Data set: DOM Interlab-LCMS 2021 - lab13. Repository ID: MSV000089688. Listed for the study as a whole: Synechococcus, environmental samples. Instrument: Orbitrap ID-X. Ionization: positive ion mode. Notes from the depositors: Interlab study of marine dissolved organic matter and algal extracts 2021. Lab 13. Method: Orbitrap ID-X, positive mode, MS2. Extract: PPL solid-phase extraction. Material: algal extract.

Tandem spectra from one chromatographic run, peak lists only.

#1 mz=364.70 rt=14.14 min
Product m/z, intensity
71.16, 23
85.19, 15
89.15, 99
90.15, 3
107.18, 5
130.22, 4
133.22, 31
151.25, 100
152.25, 4
173.54, 4
173.55, 5
285.56, 3
347.66, 43
348.66, 12

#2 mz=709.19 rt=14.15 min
Product m/z, intensity
125.22, 10
173.54, 28
189.30, 5
203.33, 10
227.35, 13
259.41, 61
260.42, 10
313.59, 100
314.59, 21
453.81, 7
483.85, 7
497.88, 58
498.88, 24
709.20, 30

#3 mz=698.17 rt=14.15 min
Product m/z, intensity
125.22, 11
173.54, 100
259.41, 23
260.42, 32
261.42, 21
313.59, 41
314.59, 66
315.59, 49
316.60, 19
497.81, 12
498.88, 28
499.89, 28
500.89, 55
698.14, 36

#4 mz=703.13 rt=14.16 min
Product m/z, intensity
87.13, 2
89.15, 20
133.22, 16
173.54, 8
173.55, 16
177.29, 6
498.81, 3
499.81, 4
500.82, 6
503.81, 14
504.81, 3
508.98, 3
703.14, 100
703.24, 12

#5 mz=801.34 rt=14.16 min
Product m/z, intensity
173.54, 11
173.55, 22
245.43, 8
273.46, 32
274.46, 8
291.49, 7
313.58, 49
314.59, 12
347.57, 18
493.88, 9
586.03, 100
587.04, 58
604.06, 21
605.07, 14

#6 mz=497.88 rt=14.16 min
Product m/z, intensity
71.16, 11
83.17, 9
89.15, 80
90.15, 9
97.20, 16
119.20, 10
125.22, 16
133.22, 67
134.22, 18
177.29, 21
283.46, 100
284.46, 70
497.88, 63
497.92, 9

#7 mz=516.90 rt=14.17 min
Product m/z, intensity
95.18, 14
123.20, 25
141.23, 10
173.54, 29
187.28, 17
189.30, 14
243.36, 38
245.38, 22
311.57, 35
312.57, 10
313.58, 43
314.59, 20
481.83, 100
482.83, 53

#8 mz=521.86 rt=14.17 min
Product m/z, intensity
87.65, 3
88.76, 3
154.46, 3
166.34, 3
173.54, 14
209.29, 21
213.52, 3
267.38, 3
312.54, 3
354.60, 3
356.81, 3
521.86, 100
521.90, 6
522.10, 6

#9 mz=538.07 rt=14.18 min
Product m/z, intensity
281.57, 30
282.56, 100
283.56, 18
299.60, 30
300.61, 6
537.93, 3
538.07, 25

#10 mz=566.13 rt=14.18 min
Product m/z, intensity
146.85, 4
173.54, 3
281.57, 34
282.56, 100
283.56, 23
299.60, 32
300.61, 5
309.63, 33
310.62, 98
311.62, 26
327.66, 39
328.67, 5
565.80, 11
566.13, 68

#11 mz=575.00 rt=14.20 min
Product m/z, intensity
121.22, 12
139.25, 6
163.27, 10
173.55, 9
181.30, 7
227.35, 16
245.38, 46
283.43, 6
301.46, 48
302.47, 11
313.58, 100
314.59, 26
539.93, 96
540.93, 50

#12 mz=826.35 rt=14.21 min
Product m/z, intensity
91.82, 2
91.93, 3
173.54, 8
173.55, 13
309.55, 2
310.96, 2
313.58, 8
351.56, 15
352.57, 6
497.80, 15
498.81, 5
569.86, 6
570.86, 3
826.36, 100

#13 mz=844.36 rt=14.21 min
Product m/z, intensity
173.53, 9
173.55, 42
173.56, 6
179.01, 5
268.57, 5
313.58, 19
379.66, 14
605.90, 10
618.12, 100
619.13, 86
809.32, 11
838.13, 8
844.37, 65
844.53, 8

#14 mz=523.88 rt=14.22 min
Product m/z, intensity
89.15, 24
95.18, 14
112.85, 12
116.01, 17
127.64, 14
133.22, 19
173.55, 100
185.58, 13
211.30, 28
238.50, 13
280.20, 14
283.46, 16
283.56, 17
356.63, 14

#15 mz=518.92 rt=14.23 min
Product m/z, intensity
89.15, 27
95.18, 16
125.22, 27
151.25, 17
171.27, 18
173.54, 20
173.54, 100
173.55, 18
189.30, 18
227.35, 57
245.38, 59
313.58, 91
314.59, 24
483.85, 74

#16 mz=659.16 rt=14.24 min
Product m/z, intensity
87.13, 8
89.15, 100
130.22, 8
133.22, 94
173.54, 62
177.29, 38
221.36, 6
283.46, 6
311.57, 10
313.58, 7
459.74, 98
460.74, 18
659.08, 20
659.16, 58

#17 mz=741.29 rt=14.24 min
Product m/z, intensity
89.15, 11
121.67, 5
133.22, 11
150.29, 5
173.53, 5
173.54, 39
173.55, 9
173.56, 5
309.59, 100
310.59, 21
380.98, 5
549.27, 5
699.90, 5
741.28, 11

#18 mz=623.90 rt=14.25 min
Product m/z, intensity
173.54, 4
173.55, 6
459.67, 3
535.80, 3
545.80, 71
546.80, 34
564.83, 3
573.82, 20
574.82, 8
590.07, 3
591.84, 3
605.88, 52
606.88, 26
623.91, 100

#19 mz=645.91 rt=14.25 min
Product m/z, intensity
89.15, 21
133.22, 10
173.53, 3
173.54, 14
313.58, 3
460.74, 7
569.82, 4
585.83, 10
586.83, 9
613.85, 10
614.85, 3
627.88, 4
645.91, 100
646.11, 15

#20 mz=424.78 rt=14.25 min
Product m/z, intensity
71.16, 3
85.19, 2
89.15, 50
130.22, 5
133.22, 48
151.25, 7
173.54, 7
177.29, 7
195.32, 11
196.32, 2
239.39, 100
240.39, 8
407.74, 9
424.62, 2

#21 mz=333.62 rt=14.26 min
Product m/z, intensity
61.50, 3
63.43, 2
74.43, 2
89.15, 8
89.22, 2
90.95, 2
115.59, 3
151.25, 6
173.54, 5
173.55, 5
212.89, 2
282.11, 3
315.59, 14
333.62, 100

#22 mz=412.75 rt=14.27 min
Product m/z, intensity
76.38, 4
81.15, 13
89.15, 5
95.18, 19
97.16, 36
123.20, 42
141.23, 100
142.23, 9
173.54, 13
173.55, 33
225.92, 4
226.44, 7
377.68, 5
412.73, 16

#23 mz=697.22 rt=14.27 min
Product m/z, intensity
89.15, 8
133.22, 11
173.54, 6
173.55, 20
309.59, 100
310.59, 22
311.60, 3
313.58, 10
337.57, 3
453.81, 5
486.39, 3
680.17, 8
697.13, 14
697.22, 7

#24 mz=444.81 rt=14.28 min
Product m/z, intensity
83.17, 6
95.18, 8
146.85, 6
173.54, 10
206.99, 5
217.41, 6
235.44, 18
249.49, 6
251.45, 9
253.47, 10
279.51, 6
311.57, 5
351.42, 5
444.78, 100

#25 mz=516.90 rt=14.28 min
Product m/z, intensity
81.15, 7
95.18, 11
123.20, 31
141.23, 9
151.23, 10
169.25, 6
173.55, 5
187.28, 18
243.36, 44
244.37, 7
313.58, 57
314.59, 12
481.83, 100
482.83, 40

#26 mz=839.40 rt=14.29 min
Product m/z, intensity
95.18, 9
173.54, 12
239.47, 9
313.58, 100
314.59, 35
339.63, 71
340.63, 26
497.80, 14
539.82, 12
540.83, 8
565.86, 10
578.09, 51
579.10, 49
839.36, 14

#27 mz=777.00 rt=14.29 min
Product m/z, intensity
173.54, 13
223.28, 28
225.27, 17
281.33, 19
285.29, 47
299.36, 59
355.42, 100
356.42, 28
359.38, 44
360.39, 14
371.47, 50
372.47, 19
429.51, 30
445.56, 19

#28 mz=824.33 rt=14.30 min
Product m/z, intensity
91.71, 2
229.37, 3
313.58, 14
314.59, 7
349.54, 11
467.84, 3
468.84, 5
497.80, 12
498.80, 4
508.91, 5
564.02, 3
567.84, 3
609.10, 3
824.33, 100

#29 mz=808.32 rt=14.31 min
Product m/z, intensity
89.81, 2
89.82, 2
89.93, 2
173.54, 11
313.58, 7
314.59, 2
333.53, 4
497.80, 12
498.81, 4
511.79, 2
551.83, 4
552.83, 2
611.08, 2
808.32, 100

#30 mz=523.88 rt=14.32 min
Product m/z, intensity
87.84, 8
89.15, 19
131.10, 8
133.22, 9
146.73, 8
150.36, 9
173.54, 100
213.31, 20
263.50, 15
283.45, 15
318.99, 11
411.90, 10
484.82, 10
489.84, 12

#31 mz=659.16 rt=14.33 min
Product m/z, intensity
83.17, 20
89.15, 100
133.22, 96
173.54, 40
173.55, 19
177.29, 30
223.31, 68
313.58, 84
314.59, 27
459.74, 74
460.74, 18
461.78, 94
462.78, 23
659.16, 60

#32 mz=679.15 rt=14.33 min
Product m/z, intensity
109.21, 24
155.26, 44
173.29, 37
184.26, 48
187.32, 51
299.45, 78
313.47, 24
313.58, 63
314.59, 24
331.50, 49
367.57, 35
387.61, 28
644.10, 36
679.14, 100

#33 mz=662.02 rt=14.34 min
Product m/z, intensity
83.17, 1
85.11, 1
97.12, 1
173.54, 2
173.55, 2
283.54, 1
313.58, 3
369.52, 2
405.53, 2
497.80, 17
498.81, 5
626.02, 2
662.03, 100
662.12, 6

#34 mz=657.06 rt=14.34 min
Product m/z, intensity
83.17, 12
95.18, 5
147.20, 16
173.54, 12
221.31, 91
222.32, 9
239.47, 4
313.56, 5
313.58, 88
314.59, 18
459.78, 100
460.78, 31
616.19, 7
657.06, 6

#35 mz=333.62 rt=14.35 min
Product m/z, intensity
73.83, 3
88.65, 2
89.15, 3
90.64, 3
92.65, 3
163.28, 3
173.54, 10
173.55, 12
224.70, 3
293.41, 3
293.43, 3
315.59, 18
333.62, 100
333.67, 3

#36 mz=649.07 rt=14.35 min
Product m/z, intensity
146.85, 14
146.86, 13
157.24, 17
173.54, 17
175.27, 15
213.32, 33
313.58, 100
314.59, 14
375.54, 26
469.82, 16
614.00, 55
615.01, 20
649.09, 20
649.13, 31

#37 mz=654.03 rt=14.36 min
Product m/z, intensity
95.15, 2
173.54, 4
173.54, 18
215.18, 2
274.76, 2
282.56, 3
283.54, 4
311.57, 3
313.58, 3
397.54, 5
510.75, 2
562.09, 2
619.05, 2
654.03, 100

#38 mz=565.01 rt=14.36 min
Product m/z, intensity
89.15, 6
173.54, 20
173.55, 8
281.57, 33
282.56, 94
299.60, 25
309.59, 100
309.63, 34
310.59, 32
310.62, 84
327.66, 29
564.91, 7
564.95, 20
565.00, 5

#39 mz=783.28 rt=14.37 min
Product m/z, intensity
173.53, 3
173.55, 15
277.49, 2
308.49, 8
309.49, 2
375.81, 2
497.80, 11
498.81, 3
595.97, 3
667.08, 4
668.08, 3
686.10, 8
687.10, 3
783.28, 100

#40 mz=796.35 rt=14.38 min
Product m/z, intensity
88.48, 1
88.48, 2
88.59, 1
173.17, 1
173.54, 7
313.58, 3
321.56, 1
497.80, 14
498.81, 5
539.85, 6
540.86, 2
656.54, 1
683.80, 1
796.35, 100

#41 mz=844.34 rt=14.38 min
Product m/z, intensity
173.54, 6
173.55, 8
495.78, 29
496.79, 10
553.85, 6
618.12, 39
619.13, 25
682.09, 6
694.10, 15
695.11, 13
790.30, 5
808.32, 59
809.33, 68
844.34, 100

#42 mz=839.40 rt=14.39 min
Product m/z, intensity
173.55, 19
311.57, 40
312.57, 16
313.58, 100
314.59, 31
339.63, 80
340.63, 20
387.61, 12
497.80, 13
539.82, 13
578.09, 60
579.10, 56
624.06, 13
625.06, 11

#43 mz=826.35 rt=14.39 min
Product m/z, intensity
91.82, 3
91.93, 3
173.53, 2
173.54, 19
313.58, 8
314.59, 2
351.56, 12
351.60, 6
497.76, 3
497.80, 23
498.81, 12
569.86, 6
569.90, 4
826.36, 100

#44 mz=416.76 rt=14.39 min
Product m/z, intensity
107.16, 13
133.20, 15
147.23, 13
163.27, 7
210.39, 100
211.40, 9
219.39, 17
269.46, 6
287.49, 81
288.49, 11
304.53, 78
305.53, 12
360.65, 32
416.76, 14

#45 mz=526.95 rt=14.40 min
Product m/z, intensity
87.13, 4
89.15, 95
90.15, 4
133.22, 87
134.22, 8
173.54, 11
177.29, 21
221.36, 5
239.39, 5
283.46, 6
327.53, 100
328.53, 19
509.91, 7
526.95, 20

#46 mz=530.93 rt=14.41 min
Product m/z, intensity
97.20, 12
107.19, 6
125.22, 20
153.24, 5
171.27, 6
189.30, 9
203.33, 16
227.35, 15
259.41, 61
260.42, 9
311.57, 94
312.57, 23
495.86, 100
496.86, 51

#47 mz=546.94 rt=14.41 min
Product m/z, intensity
81.15, 7
111.19, 8
139.21, 57
140.22, 7
167.24, 70
173.55, 22
199.29, 16
241.35, 14
273.40, 13
313.58, 100
314.59, 30
511.87, 80
512.87, 42
546.95, 8

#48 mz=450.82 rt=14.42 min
Product m/z, intensity
87.13, 2
173.54, 3
173.54, 18
173.55, 5
283.54, 100
284.55, 12
433.78, 6

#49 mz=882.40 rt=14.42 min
Product m/z, intensity
146.85, 14
173.54, 20
186.24, 10
200.34, 11
313.58, 39
340.35, 11
407.61, 13
467.79, 11
497.80, 23
564.31, 10
622.09, 15
642.13, 11
821.34, 17
882.40, 100

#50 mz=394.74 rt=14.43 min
Product m/z, intensity
71.16, 4
89.15, 51
107.18, 3
133.22, 34
151.25, 5
173.54, 3
173.55, 4
177.29, 6
195.32, 100
196.32, 9
377.70, 4

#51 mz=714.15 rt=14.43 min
Product m/z, intensity
85.11, 1
173.54, 4
239.36, 2
313.59, 2
457.66, 7
458.67, 1
497.80, 18
498.81, 6
551.94, 1
552.95, 1
714.04, 1
714.08, 1
714.16, 100

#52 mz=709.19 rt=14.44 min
Product m/z, intensity
95.18, 5
121.22, 7
139.25, 13
173.54, 8
203.33, 7
217.36, 11
241.38, 9
273.44, 60
274.44, 7
313.58, 100
314.59, 23
497.88, 4
511.91, 58
512.91, 24

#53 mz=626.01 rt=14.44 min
Product m/z, intensity
83.17, 1
109.21, 2
137.18, 1
141.50, 1
147.61, 1
173.54, 15
185.30, 1
189.94, 1
313.58, 6
369.52, 8
395.18, 1
497.80, 13
498.81, 3
626.01, 100

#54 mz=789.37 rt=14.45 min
Product m/z, intensity
95.18, 4
109.21, 5
123.24, 4
135.25, 3
169.29, 14
173.53, 4
173.55, 12
279.51, 18
313.58, 52
314.59, 9
353.62, 18
354.62, 3
592.09, 100
593.09, 66

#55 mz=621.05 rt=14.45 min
Product m/z, intensity
83.17, 12
109.21, 6
111.19, 5
173.54, 15
173.55, 8
185.30, 72
186.30, 6
239.39, 8
313.56, 5
313.58, 100
314.59, 26
423.77, 77
424.77, 25
621.06, 5

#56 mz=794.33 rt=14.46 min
Product m/z, intensity
88.26, 1
88.26, 2
88.37, 1
173.54, 2
173.55, 2
313.58, 2
319.54, 4
497.80, 16
498.81, 5
537.84, 6
538.84, 2
614.09, 1
632.12, 1
794.33, 100

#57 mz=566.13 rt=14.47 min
Product m/z, intensity
173.54, 6
173.55, 8
281.57, 31
282.56, 96
283.56, 20
299.60, 27
300.61, 8
309.63, 31
310.62, 100
311.62, 26
327.66, 28
328.67, 11
566.05, 3
566.13, 64

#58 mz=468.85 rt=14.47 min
Product m/z, intensity
89.15, 62
130.21, 5
133.22, 49
134.22, 4
173.54, 4
173.55, 5
177.29, 15
195.32, 4
239.39, 9
283.46, 100
284.46, 10
451.81, 11
452.82, 3
468.85, 4

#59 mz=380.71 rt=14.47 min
Product m/z, intensity
67.45, 4
89.15, 60
98.94, 5
133.22, 36
151.25, 7
173.54, 9
173.55, 9
195.32, 100
196.32, 9
219.52, 4
254.32, 5
263.03, 5
285.49, 5
363.67, 8

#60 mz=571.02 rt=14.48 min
Product m/z, intensity
87.13, 5
89.15, 77
130.22, 4
133.22, 76
134.22, 5
173.54, 17
177.29, 20
178.29, 4
221.36, 7
283.46, 4
327.53, 6
371.60, 100
372.60, 21
571.02, 26

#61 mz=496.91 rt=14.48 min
Product m/z, intensity
89.15, 53
133.22, 41
173.54, 3
173.55, 7
177.29, 13
195.32, 4
239.39, 4
283.46, 100
284.46, 14
479.87, 6
496.86, 2
496.91, 5

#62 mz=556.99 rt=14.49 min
Product m/z, intensity
89.15, 93
130.22, 6
133.22, 89
134.22, 8
146.85, 5
173.54, 8
177.29, 23
283.46, 6
327.52, 8
371.60, 100
372.60, 25
521.90, 4
539.95, 9
556.99, 30

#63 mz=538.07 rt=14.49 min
Product m/z, intensity
173.54, 5
281.57, 31
282.56, 100
283.56, 20
299.60, 33
300.61, 7
537.91, 2
538.07, 27

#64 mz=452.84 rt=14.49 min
Product m/z, intensity
89.15, 59
133.22, 42
151.25, 5
163.29, 2
173.53, 2
173.55, 5
177.29, 9
195.32, 3
239.39, 100
240.39, 7
317.51, 2
435.80, 5

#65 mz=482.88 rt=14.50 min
Product m/z, intensity
89.15, 62
90.15, 2
130.22, 8
133.22, 51
134.22, 3
173.54, 12
177.29, 17
195.32, 4
239.39, 4
283.46, 100
284.46, 13
465.84, 6
482.88, 8

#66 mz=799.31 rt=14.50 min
Product m/z, intensity
109.21, 7
127.24, 7
145.19, 6
173.54, 37
173.55, 6
193.78, 4
201.35, 81
202.35, 7
313.58, 93
314.59, 24
382.58, 4
439.81, 100
440.82, 35
799.36, 7

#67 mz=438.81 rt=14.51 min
Product m/z, intensity
89.15, 90
90.15, 12
95.18, 6
130.22, 8
133.22, 52
134.22, 14
173.54, 31
173.55, 17
177.29, 9
239.39, 100
240.39, 64
250.12, 6
422.78, 6
423.75, 8

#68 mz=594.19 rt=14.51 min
Product m/z, intensity
173.54, 7
173.55, 9
282.56, 22
299.60, 8
309.63, 33
310.62, 100
311.62, 17
313.58, 17
327.66, 37
328.67, 12
337.69, 7
338.68, 17
593.99, 11
594.19, 55

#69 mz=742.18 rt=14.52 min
Product m/z, intensity
91.33, 6
143.29, 5
173.54, 36
173.55, 26
188.16, 6
192.25, 6
238.87, 5
275.73, 5
313.59, 10
333.82, 5
487.75, 5
539.86, 13
576.08, 5
742.18, 100

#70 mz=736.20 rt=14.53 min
Product m/z, intensity
97.12, 7
173.54, 59
205.27, 8
246.21, 4
313.59, 16
440.29, 5
455.61, 5
471.36, 5
479.70, 6
497.81, 15
497.88, 7
555.58, 5
593.68, 5
736.20, 100

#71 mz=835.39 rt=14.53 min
Product m/z, intensity
173.54, 100
173.55, 16
307.03, 8
307.49, 8
311.57, 11
313.58, 62
314.59, 13
484.85, 16
494.66, 10
521.90, 24
522.91, 15
650.30, 9
657.62, 8
723.71, 9

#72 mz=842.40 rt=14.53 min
Product m/z, intensity
146.84, 15
146.85, 19
146.86, 14
173.54, 14
173.55, 15
239.93, 15
313.58, 91
314.59, 17
367.61, 13
497.80, 31
590.06, 16
599.04, 14
706.71, 15
842.40, 100

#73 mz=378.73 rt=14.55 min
Product m/z, intensity
69.14, 5
71.16, 100
85.19, 56
89.15, 11
97.20, 5
99.22, 10
117.21, 18
151.25, 11
173.54, 8
173.55, 10
195.32, 7
227.46, 10
285.56, 18
361.69, 16

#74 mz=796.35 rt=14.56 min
Product m/z, intensity
88.48, 2
88.60, 1
173.54, 3
173.55, 3
243.32, 1
313.58, 2
334.23, 1
497.80, 18
498.81, 6
539.85, 7
540.86, 3
634.14, 1
796.35, 100

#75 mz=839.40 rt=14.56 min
Product m/z, intensity
173.54, 19
239.47, 7
265.52, 6
313.58, 100
314.59, 30
339.63, 61
340.63, 23
497.80, 6
539.82, 14
540.83, 7
565.87, 7
566.87, 6
578.09, 47
579.10, 38

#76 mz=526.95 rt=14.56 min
Product m/z, intensity
89.15, 79
133.22, 74
134.22, 6
173.54, 3
177.29, 19
221.36, 4
239.39, 4
283.46, 5
327.53, 100
327.55, 3
328.53, 19
509.91, 5
510.92, 4
526.95, 13

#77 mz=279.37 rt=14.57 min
Product m/z, intensity
60.30, 1
65.26, 1
89.95, 1
94.84, 1
121.75, 2
140.58, 1
149.17, 2
173.54, 6
173.55, 12
201.25, 3
219.27, 45
220.28, 2
279.37, 100
279.49, 2

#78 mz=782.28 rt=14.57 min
Product m/z, intensity
122.86, 5
126.50, 5
127.46, 5
132.52, 5
157.60, 5
173.46, 6
173.54, 100
176.82, 7
178.15, 6
309.58, 9
423.85, 7
497.11, 7
782.28, 36
782.59, 8

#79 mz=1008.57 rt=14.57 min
Product m/z, intensity
146.86, 25
173.54, 47
189.10, 24
213.78, 25
234.70, 29
259.40, 26
602.17, 30
625.54, 29
638.07, 37
660.02, 57
846.32, 42
950.48, 29
972.55, 100
974.57, 60

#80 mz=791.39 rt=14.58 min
Product m/z, intensity
95.18, 3
109.21, 2
173.55, 6
245.47, 3
263.50, 5
313.58, 100
314.59, 21
337.61, 31
338.61, 7
576.07, 25
577.08, 12

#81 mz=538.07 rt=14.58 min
Product m/z, intensity
173.54, 4
281.57, 32
282.56, 100
283.56, 21
299.60, 31
300.61, 8
538.07, 28

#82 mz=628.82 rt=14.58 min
Product m/z, intensity
91.15, 8
114.19, 27
223.28, 44
225.27, 16
285.29, 38
297.38, 9
299.36, 34
355.42, 100
356.42, 30
359.38, 23
371.47, 68
372.47, 22
429.51, 13
445.56, 13

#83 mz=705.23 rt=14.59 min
Product m/z, intensity
95.18, 3
173.54, 6
244.47, 11
266.55, 18
267.55, 4
284.58, 21
285.58, 5
492.97, 10
510.99, 100
512.00, 41
529.02, 57
530.03, 29
687.20, 5
688.21, 4

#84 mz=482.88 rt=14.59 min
Product m/z, intensity
89.15, 51
133.22, 42
177.29, 15
195.32, 5
239.39, 3
283.46, 100
284.46, 15
465.84, 8
466.85, 2
482.88, 6

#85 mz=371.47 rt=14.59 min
Product m/z, intensity
73.12, 20
91.15, 45
114.19, 100
173.54, 33
269.24, 12
285.29, 92
286.29, 13
299.36, 11
303.32, 13
308.33, 12
326.36, 9
355.42, 90
356.42, 23
371.64, 8

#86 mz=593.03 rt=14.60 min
Product m/z, intensity
245.38, 11
282.56, 15
285.29, 14
299.36, 15
309.63, 35
310.62, 76
313.58, 100
314.59, 17
327.66, 24
331.61, 16
337.61, 13
338.68, 19
355.42, 45
576.07, 15

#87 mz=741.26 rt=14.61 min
Product m/z, intensity
97.34, 1
109.21, 1
110.09, 1
142.30, 1
173.54, 13
225.31, 1
240.22, 1
309.58, 2
485.68, 3
497.40, 1
514.85, 3
539.85, 9
741.26, 100

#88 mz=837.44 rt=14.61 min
Product m/z, intensity
173.54, 15
173.55, 35
229.37, 19
269.44, 9
313.58, 100
314.59, 32
467.84, 30
468.84, 11
497.80, 10
507.91, 60
508.91, 29
590.07, 13
591.07, 16
609.10, 8

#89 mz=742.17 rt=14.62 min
Product m/z, intensity
144.10, 1
173.53, 1
173.54, 9
173.55, 2
181.61, 1
323.54, 1
369.22, 1
376.85, 1
462.32, 1
516.84, 1
539.86, 3
552.03, 1
742.18, 16
742.27, 100

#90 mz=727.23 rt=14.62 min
Product m/z, intensity
124.00, 1
173.54, 15
260.04, 1
281.91, 1
296.81, 1
405.41, 1
434.50, 1
458.82, 1
480.19, 1
533.00, 1
551.03, 30
551.08, 1
552.03, 13
727.23, 100

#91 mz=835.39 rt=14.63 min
Product m/z, intensity
95.18, 12
125.22, 10
173.54, 73
227.35, 22
245.38, 16
259.41, 13
313.58, 100
314.59, 33
399.63, 12
483.85, 16
497.88, 15
638.10, 13
639.10, 21
795.87, 10
